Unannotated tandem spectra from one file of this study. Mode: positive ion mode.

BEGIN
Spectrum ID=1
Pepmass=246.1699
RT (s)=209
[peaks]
196.0968;100 / 246.1699;12 / 197.1001;11
END

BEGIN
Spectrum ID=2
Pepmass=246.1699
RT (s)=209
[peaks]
211.1328;100
END

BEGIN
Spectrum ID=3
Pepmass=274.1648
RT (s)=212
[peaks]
274.1648;100
END

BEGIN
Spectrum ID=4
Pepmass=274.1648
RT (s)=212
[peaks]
274.1649;100 / 239.1277;96
END

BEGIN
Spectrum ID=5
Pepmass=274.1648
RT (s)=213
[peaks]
113.0598;100
END

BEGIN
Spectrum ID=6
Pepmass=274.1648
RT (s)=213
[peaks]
274.1644;100 / 239.1277;70
END

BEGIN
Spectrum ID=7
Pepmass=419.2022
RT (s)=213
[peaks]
86.0964;100 / 260.1129;87
END

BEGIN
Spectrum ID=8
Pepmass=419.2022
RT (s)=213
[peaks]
86.0965;100 / 260.1129;53
END

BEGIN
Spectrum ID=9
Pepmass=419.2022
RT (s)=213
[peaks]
260.1129;100 / 288.1077;88 / 86.0964;70
END

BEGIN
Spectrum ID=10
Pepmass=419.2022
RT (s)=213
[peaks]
260.1128;100 / 288.1077;52 / 86.0964;49
END

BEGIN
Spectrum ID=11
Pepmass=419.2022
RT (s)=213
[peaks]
260.1129;100 / 288.1078;53 / 86.0964;47
END

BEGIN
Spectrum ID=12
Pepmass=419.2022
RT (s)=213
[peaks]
260.1129;100 / 288.1078;81 / 86.0964;76
END

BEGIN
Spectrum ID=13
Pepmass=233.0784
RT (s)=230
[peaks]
233.0785;100
END

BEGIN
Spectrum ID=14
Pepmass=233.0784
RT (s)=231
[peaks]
233.0785;100
END

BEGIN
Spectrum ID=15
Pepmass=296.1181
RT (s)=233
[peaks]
296.1182;100
END

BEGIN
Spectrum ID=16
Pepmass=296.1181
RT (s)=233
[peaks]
296.1184;100
END

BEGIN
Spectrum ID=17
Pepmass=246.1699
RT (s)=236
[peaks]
120.0656;100
END

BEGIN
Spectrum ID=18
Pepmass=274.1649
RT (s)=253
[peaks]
84.0444;100
END

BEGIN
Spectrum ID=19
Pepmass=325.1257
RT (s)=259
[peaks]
325.1258;100
END

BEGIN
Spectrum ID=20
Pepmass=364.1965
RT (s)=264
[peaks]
99.0440;100 / 364.1963;13
END

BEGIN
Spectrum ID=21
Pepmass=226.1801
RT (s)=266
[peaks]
226.1801;100
END

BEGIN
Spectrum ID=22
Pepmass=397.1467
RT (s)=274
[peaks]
397.1467;100 / 325.1260;14
END

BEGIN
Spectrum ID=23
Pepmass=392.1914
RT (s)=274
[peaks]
99.0440;100 / 392.1898;15
END

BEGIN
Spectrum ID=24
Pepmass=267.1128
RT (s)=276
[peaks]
249.1024;100
END

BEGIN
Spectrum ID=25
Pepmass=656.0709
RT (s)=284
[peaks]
639.0443;100 / 156.9955;94 / 621.0339;88
656.0715;29
END

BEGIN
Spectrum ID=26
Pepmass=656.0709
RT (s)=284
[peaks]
639.0443;100 / 156.9954;84 / 621.0339;80
END

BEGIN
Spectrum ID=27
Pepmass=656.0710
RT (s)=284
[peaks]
656.0710;100
END

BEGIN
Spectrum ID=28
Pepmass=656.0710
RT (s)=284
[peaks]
537.2488;100 / 523.2330;89 / 596.2614;80
538.2526;71 / 597.2659;62 / 524.2364;59
END

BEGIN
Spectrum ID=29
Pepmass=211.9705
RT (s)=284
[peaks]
211.9708;100 / 183.9758;16
END

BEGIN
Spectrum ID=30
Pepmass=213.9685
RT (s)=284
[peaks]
213.9686;100 / 185.9736;17 / 104.0495;6
105.0574;3 / 122.0599;1
END

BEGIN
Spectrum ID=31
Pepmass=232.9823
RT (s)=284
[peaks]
214.9719;100 / 232.9824;30 / 213.9685;8
186.9771;4
END

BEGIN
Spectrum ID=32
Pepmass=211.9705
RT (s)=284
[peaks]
211.9707;100 / 183.9757;17
END

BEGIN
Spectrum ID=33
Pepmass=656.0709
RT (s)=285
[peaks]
639.0444;100 / 621.0337;81 / 156.9954;81
656.0701;32
END

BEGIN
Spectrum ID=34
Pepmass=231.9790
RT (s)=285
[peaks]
213.9687;100 / 231.9791;28 / 185.9736;4
END

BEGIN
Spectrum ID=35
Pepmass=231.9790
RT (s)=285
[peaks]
213.9685;100
END

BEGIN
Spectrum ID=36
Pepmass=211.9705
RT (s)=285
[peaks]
211.9705;100
END

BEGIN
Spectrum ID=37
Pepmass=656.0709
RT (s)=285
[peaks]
156.9955;100 / 621.0341;88
END

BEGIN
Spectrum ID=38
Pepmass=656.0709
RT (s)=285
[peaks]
156.9954;100 / 621.0339;93 / 537.2491;90
END

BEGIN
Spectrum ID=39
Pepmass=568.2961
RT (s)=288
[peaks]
99.0440;100 / 568.2961;44
END

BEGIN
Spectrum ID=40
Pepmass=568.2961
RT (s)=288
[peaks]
99.0441;100 / 568.2960;39
END

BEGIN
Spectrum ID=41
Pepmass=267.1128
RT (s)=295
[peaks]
150.0549;100
END

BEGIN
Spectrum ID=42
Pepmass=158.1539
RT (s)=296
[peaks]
158.1540;100 / 112.0757;25
END

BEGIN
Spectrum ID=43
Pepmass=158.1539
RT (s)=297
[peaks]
158.1539;100 / 112.0756;22
END

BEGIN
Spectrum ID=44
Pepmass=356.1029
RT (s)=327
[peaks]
356.1030;100 / 310.0975;32
END

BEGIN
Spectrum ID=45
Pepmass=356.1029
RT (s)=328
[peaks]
310.0974;100 / 356.1029;98
END

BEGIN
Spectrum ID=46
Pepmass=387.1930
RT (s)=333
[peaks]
387.1930;100
END

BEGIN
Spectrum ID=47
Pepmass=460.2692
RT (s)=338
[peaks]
460.2691;100
END

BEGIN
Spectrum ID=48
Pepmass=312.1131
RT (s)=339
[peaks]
312.1133;100 / 185.0711;42
END

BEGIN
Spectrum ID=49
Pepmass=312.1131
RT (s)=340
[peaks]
185.0710;100 / 312.1131;53
END

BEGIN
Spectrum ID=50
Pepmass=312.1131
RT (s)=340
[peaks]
312.1134;100 / 185.0711;37
END

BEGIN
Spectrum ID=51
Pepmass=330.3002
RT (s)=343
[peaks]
330.3002;100
END

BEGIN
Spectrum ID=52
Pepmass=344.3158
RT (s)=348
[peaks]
344.3158;100
END

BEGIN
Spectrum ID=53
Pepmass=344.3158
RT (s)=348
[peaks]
344.3160;100
END

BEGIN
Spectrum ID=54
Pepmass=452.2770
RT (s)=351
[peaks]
311.2582;100 / 452.2741;89
END

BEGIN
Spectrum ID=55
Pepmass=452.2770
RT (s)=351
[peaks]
311.2582;100 / 452.2773;39
END

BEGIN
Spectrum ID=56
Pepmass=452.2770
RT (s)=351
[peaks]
311.2581;100
END

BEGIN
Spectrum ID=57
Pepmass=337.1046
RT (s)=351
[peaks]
337.1051;100
END

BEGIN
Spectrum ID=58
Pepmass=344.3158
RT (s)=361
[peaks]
344.3158;100
END

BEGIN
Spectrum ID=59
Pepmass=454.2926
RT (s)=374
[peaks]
313.2739;100 / 454.2882;88
END

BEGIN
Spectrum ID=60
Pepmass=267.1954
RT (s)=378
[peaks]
267.1960;100 / 98.9842;19 / 155.0469;4
211.1096;3
END
